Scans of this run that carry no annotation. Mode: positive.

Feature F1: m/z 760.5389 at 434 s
data <- data.frame(mz = c(113.1284, 117.0657, 117.0850, 133.0834, 135.0804, 147.0955, 161.1180, 163.0519, 221.1381, 239.1485, 241.2549, 265.1638, 267.1909, 283.1684, 326.2343, 330.3120, 337.1014, 340.2465, 353.2106, 366.1513, 372.2554, 381.1964, 477.1056, 494.8998, 501.2359, 509.3832, 531.3694, 547.3356, 593.8922, 655.5015, 699.5221, 700.3979, 743.5482, 744.5540, 751.3848, 757.4384),
  rel = c(209, 209, 231, 231, 231, 209, 209, 220, 396, 253, 231, 407, 220, 363, 220, 220, 627, 253, 253, 264, 242, 220, 264, 286, 220, 231, 253, 231, 264, 220, 220, 220, 1000, 363, 253, 341))

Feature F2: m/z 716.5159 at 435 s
data <- data.frame(mz = c(93.0679, 127.1519, 139.1050, 141.1644, 161.0574, 161.1189, 177.1140, 214.1559, 221.1340, 223.1514, 239.1493, 244.1705, 245.1346, 265.1658, 285.2724, 301.2602, 329.3018, 353.2081, 355.2834, 397.2425, 403.2836, 415.2571, 435.3030, 441.2528, 455.3607, 461.3919, 471.3037, 503.3000, 659.3191, 664.8902, 682.8868, 695.4233, 699.5208, 700.5249, 701.5254, 713.4785),
  rel = c(71, 65, 65, 71, 68, 74, 109, 68, 98, 89, 68, 71, 77, 130, 92, 68, 225, 86, 65, 231, 68, 89, 68, 65, 74, 71, 68, 77, 65, 65, 77, 65, 1000, 290, 136, 71))

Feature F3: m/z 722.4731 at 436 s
data <- data.frame(mz = c(143.0890, 189.1535, 194.8810, 223.0148, 223.1366, 248.1194, 277.1715, 287.2797, 292.1713, 309.1270, 323.2138, 332.2042, 337.1083, 365.1371, 366.1413, 368.1963, 389.1088, 405.2943, 479.1441, 481.2091, 496.8075, 519.3190, 543.3840, 554.1752, 642.4188, 672.4631, 689.4488, 702.5405, 715.0504, 718.5604, 719.4127, 719.4923, 719.5560, 720.4737),
  rel = c(442, 488, 488, 465, 465, 442, 488, 535, 465, 605, 512, 442, 744, 768, 395, 442, 512, 512, 698, 535, 465, 302, 465, 465, 512, 558, 488, 442, 512, 1000, 512, 488, 768, 372))

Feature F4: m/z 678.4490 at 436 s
data <- data.frame(mz = c(149.0575, 163.0746, 165.1274, 177.1128, 201.1448, 266.1615, 311.1858, 333.2015, 335.2078, 337.1047, 338.1040, 339.1065, 346.8831, 351.1769, 365.1325, 366.1370, 367.1402, 377.0539, 396.2476, 505.3389, 609.8409, 626.6384, 628.4014, 674.5283, 675.5346, 676.4590, 676.9457),
  rel = c(42, 54, 33, 31, 33, 31, 33, 31, 33, 646, 122, 55, 34, 31, 1000, 208, 45, 33, 37, 36, 33, 37, 36, 115, 112, 31, 36))

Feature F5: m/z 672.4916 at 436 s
data <- data.frame(mz = c(105.0326, 117.0871, 133.0841, 141.1656, 149.0598, 163.0729, 177.1096, 178.1169, 213.1212, 221.1347, 223.1542, 241.2494, 261.1146, 265.1638, 285.2763, 286.2841, 287.1599, 309.1892, 315.1178, 316.1222, 329.3055, 337.0993, 343.1545, 372.2219, 397.2404, 416.2614, 417.3638, 433.2540, 435.3637, 459.2797, 568.4504, 611.4709, 655.4965, 656.5017, 657.5076, 658.5042),
  rel = c(50, 59, 248, 42, 50, 76, 227, 47, 36, 186, 42, 55, 49, 46, 136, 45, 34, 133, 56, 35, 193, 76, 80, 46, 77, 34, 41, 39, 36, 121, 46, 46, 1000, 503, 80, 41))

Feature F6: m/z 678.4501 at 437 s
data <- data.frame(mz = c(107.0851, 109.1025, 117.0698, 141.1100, 163.0720, 185.1255, 198.0998, 225.0472, 229.1608, 261.1089, 265.1374, 279.2606, 286.7658, 289.1883, 311.1822, 319.2310, 328.2732, 337.1018, 338.1054, 339.1041, 363.2723, 365.1335, 366.1375, 432.3151, 442.3183, 451.3032, 459.1337, 467.3453, 471.3467, 508.3062, 532.8179, 623.2902, 657.5136, 659.4618, 663.4911, 675.5244),
  rel = c(43, 32, 38, 43, 35, 37, 32, 42, 35, 57, 38, 35, 43, 32, 33, 33, 37, 464, 174, 40, 33, 1000, 271, 32, 32, 32, 35, 32, 58, 35, 38, 32, 32, 35, 33, 50))

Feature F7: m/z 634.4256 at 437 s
data <- data.frame(mz = c(111.0801, 124.9710, 125.1222, 149.0234, 151.1547, 177.1044, 183.0296, 185.0228, 203.0299, 222.1516, 225.0800, 251.0624, 253.1427, 277.1548, 292.1746, 321.1368, 324.7991, 325.1930, 329.0950, 337.1007, 365.1375, 366.1315, 389.2561, 392.7803, 415.7595, 416.2421, 418.2605, 465.3231, 551.4333, 581.4136, 583.3712, 614.4703, 630.5057, 631.4163, 631.5130, 632.8497),
  rel = c(240, 253, 279, 279, 240, 291, 266, 240, 253, 266, 253, 253, 304, 253, 316, 253, 304, 291, 266, 1000, 494, 279, 380, 253, 253, 304, 354, 443, 266, 316, 291, 354, 266, 354, 544, 279))

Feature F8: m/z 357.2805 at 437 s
data <- data.frame(mz = c(91.0573, 105.0315, 107.0192, 109.1025, 117.0720, 119.0833, 121.0986, 123.1107, 135.1161, 137.1329, 143.0128, 147.1146, 152.1462, 163.0735, 164.1558, 177.0912, 222.9761, 247.2386, 248.2365, 259.9285, 265.2504, 266.2566, 272.1400, 291.0487, 292.0514, 293.0317, 295.0396, 312.2739, 317.1836, 324.1974, 325.7098, 331.3060, 338.3368, 339.2847, 340.2904, 355.2672),
  rel = c(69, 494, 63, 69, 63, 78, 60, 66, 63, 60, 72, 60, 63, 1000, 66, 63, 69, 272, 84, 78, 291, 78, 60, 108, 66, 69, 93, 66, 69, 78, 60, 60, 75, 210, 99, 90))

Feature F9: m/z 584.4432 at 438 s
data <- data.frame(mz = c(117.0899, 133.0848, 134.0862, 177.1092, 197.2290, 221.1355, 265.1648, 285.2776, 286.2766, 329.2990, 371.2260, 372.2373, 373.3281, 391.3415, 479.3924, 523.4193, 567.4453, 568.4468, 569.4543, 582.4224),
  rel = c(36, 139, 32, 93, 40, 122, 51, 170, 60, 78, 201, 49, 46, 37, 39, 45, 1000, 512, 114, 32))

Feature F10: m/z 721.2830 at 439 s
data <- data.frame(mz = c(105.0319, 111.0458, 163.0719, 177.0871, 203.0718, 204.0786, 205.0821, 232.0737, 233.0761, 250.0842, 251.0871, 343.1525, 355.2611, 362.2067, 365.1350, 717.3526),
  rel = c(105, 31, 251, 77, 33, 281, 35, 631, 138, 1000, 195, 74, 40, 53, 269, 34))

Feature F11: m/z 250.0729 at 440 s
data <- data.frame(mz = c(105.0320, 176.0603, 177.0656, 202.0615, 203.0706, 204.0785, 232.0741, 233.0773),
  rel = c(55, 71, 31, 36, 93, 92, 1000, 124))

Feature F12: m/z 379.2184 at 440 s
data <- data.frame(mz = c(105.0322, 177.0690, 178.0747, 203.0717, 204.0791, 232.0734, 233.0774, 250.0848, 251.0878),
  rel = c(45, 45, 36, 96, 200, 287, 65, 1000, 229))

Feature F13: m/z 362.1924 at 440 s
data <- data.frame(mz = c(105.0330, 106.0349, 149.1303, 154.0257, 163.0736, 164.0771, 173.9516, 176.0609, 177.0668, 178.0757, 195.0726, 201.0583, 203.0700, 204.0782, 205.0805, 232.0735, 233.0795, 243.0937, 250.0845, 251.0890, 337.2005, 338.2148, 347.3198),
  rel = c(343, 66, 35, 31, 1000, 86, 32, 53, 73, 68, 36, 41, 235, 140, 61, 428, 110, 31, 845, 136, 51, 51, 59))

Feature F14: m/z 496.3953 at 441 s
data <- data.frame(mz = c(133.0844, 177.1101, 221.1362, 283.1743, 285.2769, 286.2801, 329.3032, 479.3931, 480.3954, 481.3967),
  rel = c(152, 106, 45, 236, 121, 34, 67, 1000, 275, 53))

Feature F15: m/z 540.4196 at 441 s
data <- data.frame(mz = c(89.0537, 93.0660, 95.0830, 97.0974, 109.1005, 113.1304, 117.0871, 133.0839, 156.1103, 177.1096, 179.1132, 185.1446, 198.1475, 221.1357, 241.2501, 261.1096, 285.2783, 286.2871, 295.1902, 323.2533, 327.2008, 328.1931, 329.3025, 334.1604, 337.1020, 362.2805, 367.1595, 378.3523, 379.2888, 417.3627, 435.3667, 523.3578, 523.4175, 524.2574, 524.4220, 525.4199),
  rel = c(46, 51, 51, 53, 46, 153, 82, 100, 53, 166, 49, 53, 51, 86, 53, 53, 192, 49, 55, 64, 197, 111, 117, 46, 55, 55, 46, 49, 46, 82, 66, 75, 1000, 53, 301, 102))

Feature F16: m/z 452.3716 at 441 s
data <- data.frame(mz = c(133.0835, 177.1109, 239.1472, 285.2761, 329.3042, 369.2986, 370.2969, 435.3663, 436.3681, 437.3712),
  rel = c(105, 78, 246, 76, 63, 56, 35, 1000, 205, 45))

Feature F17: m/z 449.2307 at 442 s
data <- data.frame(mz = c(133.0839, 177.1095, 239.1464, 285.2774, 369.2932, 370.3022, 391.3402, 435.3657, 436.3706),
  rel = c(158, 93, 229, 86, 190, 73, 35, 1000, 47))

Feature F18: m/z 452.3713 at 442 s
data <- data.frame(mz = c(133.0847, 177.1099, 239.1472, 240.1483, 285.2765, 329.3031, 413.3734, 435.3661, 436.3697, 437.3751),
  rel = c(152, 87, 323, 31, 61, 38, 32, 1000, 254, 44))

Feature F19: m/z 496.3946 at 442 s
data <- data.frame(mz = c(133.0838, 177.1107, 221.1390, 239.1498, 247.1640, 283.1732, 284.1801, 285.2790, 329.3002, 435.3695, 479.3916, 480.3957, 481.4020),
  rel = c(191, 121, 48, 44, 36, 149, 34, 79, 82, 57, 1000, 299, 70))

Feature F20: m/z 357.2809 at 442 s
data <- data.frame(mz = c(95.0840, 105.0317, 111.1229, 113.0945, 116.0517, 121.0987, 135.0457, 141.1243, 148.0809, 149.1330, 153.1289, 160.9919, 163.0744, 164.0766, 165.1632, 167.0851, 169.9784, 171.1363, 177.1585, 181.1565, 223.0654, 243.0597, 247.2398, 248.2426, 265.2495, 266.2549, 277.1915, 281.2445, 283.2575, 284.2768, 300.1915, 321.2083, 339.2849, 340.2893, 354.3793, 355.2785),
  rel = c(103, 220, 51, 51, 82, 103, 56, 61, 51, 100, 56, 58, 1000, 58, 58, 54, 51, 58, 51, 100, 65, 54, 290, 91, 526, 196, 56, 51, 115, 56, 58, 56, 495, 72, 54, 86))

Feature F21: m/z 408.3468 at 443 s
data <- data.frame(mz = c(133.0844, 177.1106, 195.1207, 196.1254, 285.2766, 391.3396, 392.3432),
  rel = c(142, 102, 372, 57, 78, 1000, 191))

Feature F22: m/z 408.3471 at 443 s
data <- data.frame(mz = c(133.0848, 177.1105, 195.1212, 196.1241, 197.2239, 285.2774, 391.3398, 392.3438, 393.3462),
  rel = c(122, 77, 370, 35, 30, 42, 1000, 180, 37))

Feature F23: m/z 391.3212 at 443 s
data <- data.frame(mz = c(89.0593, 97.1021, 111.1179, 113.1310, 115.0523, 117.0936, 119.0856, 127.1434, 133.0853, 134.0908, 135.0782, 137.1307, 141.1644, 151.0939, 155.1854, 165.0687, 175.9713, 177.1122, 191.1687, 195.1207, 196.1209, 197.2240, 224.0582, 237.1081, 241.2560, 251.0481, 263.0343, 269.2389, 285.2754, 289.1141, 296.2603, 303.2841, 347.3140, 349.2051, 349.2497, 388.3946),
  rel = c(73, 60, 76, 88, 76, 60, 79, 118, 628, 69, 66, 60, 148, 184, 60, 85, 60, 378, 63, 1000, 94, 112, 69, 57, 69, 60, 82, 60, 94, 63, 66, 57, 145, 76, 69, 60))

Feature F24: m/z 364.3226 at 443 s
data <- data.frame(mz = c(97.0977, 107.0659, 127.1452, 133.0842, 134.0921, 151.0955, 152.0986, 197.2219, 241.2498, 243.1044, 285.2763, 286.2727, 325.2027, 347.1758, 347.3132, 348.3155),
  rel = c(70, 35, 70, 260, 70, 1000, 108, 60, 50, 36, 182, 31, 36, 36, 848, 256))

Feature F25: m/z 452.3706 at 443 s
data <- data.frame(mz = c(117.0893, 123.1177, 127.1475, 133.0832, 147.1172, 151.0912, 161.1306, 177.1076, 178.1114, 194.0466, 197.2218, 203.1717, 213.1591, 221.1307, 224.1356, 236.0653, 239.1454, 240.1489, 241.2535, 282.2823, 285.2789, 293.2390, 300.2693, 311.2631, 315.2288, 316.3028, 329.3085, 331.2954, 349.0974, 366.1416, 372.2859, 399.3209, 414.3381, 418.3015, 435.3672, 436.3653),
  rel = c(77, 81, 112, 707, 93, 131, 77, 174, 77, 108, 93, 100, 96, 81, 85, 77, 591, 235, 93, 77, 166, 85, 85, 85, 77, 77, 131, 85, 85, 100, 85, 116, 81, 89, 1000, 556))

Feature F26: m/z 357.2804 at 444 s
data <- data.frame(mz = c(105.0329, 109.1034, 111.1116, 116.0546, 119.0834, 121.0994, 125.0778, 135.1150, 148.0204, 148.1196, 163.0738, 167.0851, 173.1371, 236.9275, 238.2299, 247.2309, 248.2479, 263.2407, 265.2513, 271.1408, 281.2478, 291.0524, 293.0442, 338.3241, 339.2842, 340.2850, 355.2854),
  rel = c(659, 98, 78, 90, 98, 102, 90, 94, 78, 78, 1000, 86, 94, 75, 106, 86, 86, 94, 192, 94, 75, 55, 75, 75, 67, 51, 141))

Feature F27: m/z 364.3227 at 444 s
data <- data.frame(mz = c(105.0316, 107.0700, 111.1174, 118.0465, 127.1453, 131.0714, 133.0835, 142.1631, 151.0949, 152.0996, 152.9814, 153.0994, 163.0722, 163.1103, 164.0728, 165.0841, 197.2199, 237.2460, 239.9732, 241.2561, 243.0965, 249.1856, 261.2158, 263.9348, 285.2786, 295.0981, 303.2826, 319.2907, 325.1973, 325.2641, 327.2796, 328.2867, 347.3136, 348.3180, 349.3391, 362.2693),
  rel = c(37, 46, 34, 43, 35, 39, 317, 34, 1000, 44, 48, 35, 35, 43, 35, 37, 62, 46, 34, 37, 51, 34, 39, 39, 55, 35, 34, 37, 34, 64, 41, 41, 520, 135, 34, 34))

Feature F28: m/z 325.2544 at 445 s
data <- data.frame(mz = c(110.1038, 127.1453, 135.1150, 151.0033, 163.1458, 165.1582, 191.1771, 193.1946, 268.2684, 285.2755, 290.0786, 303.2838, 304.2872, 305.3045, 306.1840, 307.2007),
  rel = c(535, 512, 488, 512, 558, 535, 442, 512, 442, 1000, 512, 395, 512, 465, 442, 465))

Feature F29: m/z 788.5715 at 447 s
data <- data.frame(mz = c(101.0962, 115.0715, 115.1101, 143.0653, 173.1532, 174.1563, 176.1323, 230.1222, 232.2079, 241.1572, 259.1472, 263.1601, 290.2343, 291.2148, 293.8629, 295.2278, 308.9349, 325.2833, 338.1044, 346.3022, 352.9416, 379.2811, 395.2353, 400.4659, 413.3271, 443.3186, 447.3011, 450.2062, 473.3348, 511.2380, 515.2421, 519.2121, 531.3372, 773.5829, 774.5422, 785.5029),
  rel = c(396, 396, 414, 396, 1000, 362, 431, 362, 345, 483, 345, 396, 379, 362, 396, 345, 379, 396, 414, 345, 396, 362, 362, 345, 466, 345, 379, 379, 396, 396, 379, 362, 448, 362, 414, 414))

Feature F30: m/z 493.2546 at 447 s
data <- data.frame(mz = c(95.0873, 105.0295, 106.0815, 117.0743, 143.1036, 144.1111, 147.0762, 151.0033, 161.1332, 163.1102, 189.9420, 207.1757, 229.1942, 231.1276, 248.9721, 263.1182, 313.2773, 341.2814, 352.2285, 391.3332, 393.3308, 411.1473, 412.1517, 413.0725, 413.3211, 414.3265, 423.3753, 440.3598, 444.1604, 445.1695, 450.1598, 450.3581, 455.3462, 457.3424, 459.3564, 475.3223),
  rel = c(88, 80, 84, 95, 141, 107, 92, 103, 84, 84, 80, 92, 84, 84, 88, 88, 88, 88, 80, 107, 130, 84, 115, 92, 1000, 427, 84, 80, 84, 160, 84, 92, 130, 103, 88, 99))

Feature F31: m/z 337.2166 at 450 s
data <- data.frame(mz = c(103.0746, 109.0964, 110.1059, 111.1158, 121.1032, 123.1112, 135.1187, 149.0188, 150.0277, 150.0837, 151.1524, 158.9651, 181.1920, 189.0022, 207.0671, 209.1855, 237.2216, 255.1144, 257.2465, 268.2652, 270.3036, 282.1055, 286.1370, 294.1733, 300.2158, 301.2812, 303.3088, 307.1938, 318.8113, 320.0799, 321.3112, 326.1985, 335.1743),
  rel = c(741, 815, 777, 630, 852, 704, 963, 704, 741, 741, 815, 741, 741, 741, 741, 815, 777, 889, 704, 741, 777, 852, 852, 741, 852, 704, 1000, 852, 889, 741, 630, 741, 852))

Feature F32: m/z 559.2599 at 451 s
data <- data.frame(mz = c(105.0317, 121.0967, 135.1148, 141.1150, 151.0352, 163.1434, 193.0455, 233.0724, 241.1544, 243.1189, 244.1212, 249.1920, 252.2425, 275.1598, 283.1590, 283.2288, 289.1675, 291.1837, 309.2755, 313.2702, 327.1257, 344.7577, 367.3733, 391.2986, 411.3573, 435.3140, 442.3860, 455.3356, 456.3351, 481.3494, 515.2516, 521.3440, 521.3822, 527.3663, 550.3588, 556.3855),
  rel = c(240, 219, 240, 208, 240, 229, 208, 250, 229, 208, 219, 208, 229, 219, 240, 281, 563, 271, 1000, 323, 261, 250, 302, 271, 219, 219, 281, 313, 521, 219, 240, 271, 333, 219, 250, 261))

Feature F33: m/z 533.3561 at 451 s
data <- data.frame(mz = c(133.0832, 134.0915, 141.1669, 143.0153, 195.1239, 225.1848, 265.1638, 269.2448, 270.2612, 275.1466, 309.2769, 310.2857, 319.0352, 324.2052, 325.1999, 353.2184, 404.2350, 419.3517, 435.3671, 436.3735, 452.3936, 453.3969, 454.3924, 457.3470, 458.3545, 479.8022, 495.3372, 515.3132, 515.4117, 516.4230, 524.8723, 525.3734, 525.8806, 527.3373, 528.3492, 531.3630),
  rel = c(243, 53, 65, 79, 72, 62, 67, 109, 58, 81, 390, 85, 55, 62, 67, 58, 55, 55, 256, 118, 688, 344, 115, 1000, 88, 55, 76, 58, 129, 81, 132, 90, 76, 55, 55, 178))

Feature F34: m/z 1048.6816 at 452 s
data <- data.frame(mz = c(95.0541, 97.1002, 127.1140, 129.0648, 196.1184, 206.1727, 219.1250, 219.2044, 223.1250, 257.1541, 257.1924, 293.1615, 309.2764, 310.2769, 311.2915, 345.1381, 437.2367, 440.3352, 441.2178, 456.1149, 457.3587, 477.3665, 491.2932, 507.0708, 537.3674, 559.2889, 560.2919, 561.2827, 647.4587, 733.3684, 779.5364, 782.9485, 918.8021, 1013.6561, 1030.5253, 1032.7476),
  rel = c(92, 112, 112, 80, 96, 80, 80, 96, 80, 100, 88, 84, 664, 196, 80, 80, 88, 88, 84, 84, 128, 100, 88, 80, 88, 1000, 248, 100, 84, 88, 96, 88, 104, 80, 80, 136))

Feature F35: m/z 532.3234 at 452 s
data <- data.frame(mz = c(135.1197, 141.1102, 146.0918, 162.9048, 173.0876, 175.1102, 186.0223, 195.1451, 197.2253, 205.1918, 211.1323, 219.0926, 233.1239, 239.1445, 241.1080, 254.1469, 309.2757, 329.3048, 330.2094, 346.1952, 384.3200, 386.1306, 425.1242, 435.3675, 436.3701, 436.4264, 437.3649, 452.3898, 453.3922, 457.3470, 493.1457, 511.3598, 514.2863, 517.3892, 524.8863, 529.3478),
  rel = c(71, 127, 59, 59, 59, 78, 59, 65, 59, 59, 71, 59, 149, 127, 81, 90, 177, 99, 62, 62, 62, 68, 68, 1000, 397, 68, 115, 453, 106, 143, 62, 87, 68, 62, 75, 183))

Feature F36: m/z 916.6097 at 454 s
data <- data.frame(mz = c(91.0573, 93.0660, 95.0849, 97.0981, 99.0434, 109.1004, 133.0868, 135.1126, 154.9993, 175.1151, 215.1287, 281.2310, 291.1832, 301.2187, 309.2768, 310.2755, 311.2886, 345.1338, 345.2039, 348.2433, 365.1338, 380.8971, 395.3694, 455.3544, 500.3795, 549.3081, 565.9677, 603.3123, 604.3309, 703.5366, 718.4331, 723.5206, 789.9994, 867.3289, 899.1876, 905.1953),
  rel = c(41, 41, 41, 43, 49, 45, 47, 41, 43, 49, 53, 43, 41, 49, 1000, 220, 41, 45, 47, 41, 66, 45, 51, 49, 43, 51, 64, 167, 53, 45, 47, 45, 119, 51, 62, 43))

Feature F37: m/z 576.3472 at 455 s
data <- data.frame(mz = c(163.1101, 173.0873, 195.1198, 197.1468, 209.1175, 223.1395, 224.0789, 227.1249, 245.0287, 251.1570, 261.1063, 265.1350, 277.2144, 285.2294, 289.2729, 301.1601, 303.1195, 329.2033, 337.1028, 338.1026, 345.2335, 365.1352, 369.2270, 414.3136, 446.1694, 455.2483, 479.3942, 480.3934, 496.4178, 497.4209, 498.4278, 501.3674, 521.3793, 522.3894, 539.3959, 556.3771),
  rel = c(145, 102, 78, 102, 74, 74, 71, 71, 71, 71, 120, 71, 74, 78, 78, 85, 85, 74, 297, 191, 74, 254, 88, 85, 81, 85, 869, 180, 1000, 343, 141, 148, 102, 110, 102, 74))

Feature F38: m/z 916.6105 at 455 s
data <- data.frame(mz = c(99.0810, 121.1009, 173.9701, 181.1197, 197.1134, 219.0894, 233.1754, 236.9643, 239.1576, 245.1191, 247.9380, 259.9287, 309.2780, 310.2792, 311.2842, 357.3402, 433.9400, 438.3553, 440.3640, 441.3575, 455.2869, 484.3897, 497.3609, 543.9606, 563.1935, 603.3054, 604.3196, 605.2690, 607.8250, 631.8654, 698.9042, 789.9783, 848.0049, 899.6242, 900.6191, 901.6284),
  rel = c(57, 161, 52, 59, 54, 52, 69, 59, 62, 62, 72, 52, 1000, 225, 101, 104, 67, 57, 86, 54, 54, 64, 54, 57, 54, 138, 86, 62, 59, 57, 77, 99, 64, 79, 57, 54))

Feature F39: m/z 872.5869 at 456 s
data <- data.frame(mz = c(105.0642, 133.0867, 137.1284, 141.1149, 154.0776, 177.1099, 189.0388, 199.1676, 237.1265, 241.0430, 261.0390, 281.1712, 289.0939, 309.1878, 309.2782, 310.2807, 317.1662, 338.0934, 353.2928, 362.2049, 426.3299, 437.3194, 441.3533, 492.2892, 508.2978, 532.3550, 544.4694, 583.4246, 616.4332, 618.3895, 699.1197, 762.6807, 829.3215, 855.6035, 856.6090, 857.5981),
  rel = c(54, 90, 61, 54, 43, 61, 47, 59, 54, 52, 47, 56, 45, 54, 1000, 293, 47, 45, 54, 52, 50, 45, 47, 47, 56, 52, 52, 45, 45, 59, 45, 47, 45, 95, 158, 106))

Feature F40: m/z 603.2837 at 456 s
data <- data.frame(mz = c(133.0202, 141.1101, 142.9353, 155.1381, 159.1030, 166.1279, 199.1451, 261.1018, 265.0966, 287.1501, 307.8840, 320.9839, 327.1973, 341.0978, 365.1352, 366.1423, 377.3244, 454.1549, 483.3644, 484.3634, 523.3581, 523.4193, 543.1804, 555.4446, 565.3282, 566.3923, 582.3638, 583.4346, 598.9465, 600.4926, 601.4077),
  rel = c(239, 271, 396, 198, 219, 198, 271, 375, 250, 208, 229, 219, 208, 208, 1000, 198, 198, 198, 146, 323, 177, 219, 208, 229, 198, 229, 208, 135, 208, 167, 167))

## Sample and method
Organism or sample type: Homo sapiens
Acquired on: maXis
Study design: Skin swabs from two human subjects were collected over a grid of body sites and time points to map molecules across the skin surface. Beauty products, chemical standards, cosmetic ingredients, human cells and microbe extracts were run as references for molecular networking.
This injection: material: skin swab
Project: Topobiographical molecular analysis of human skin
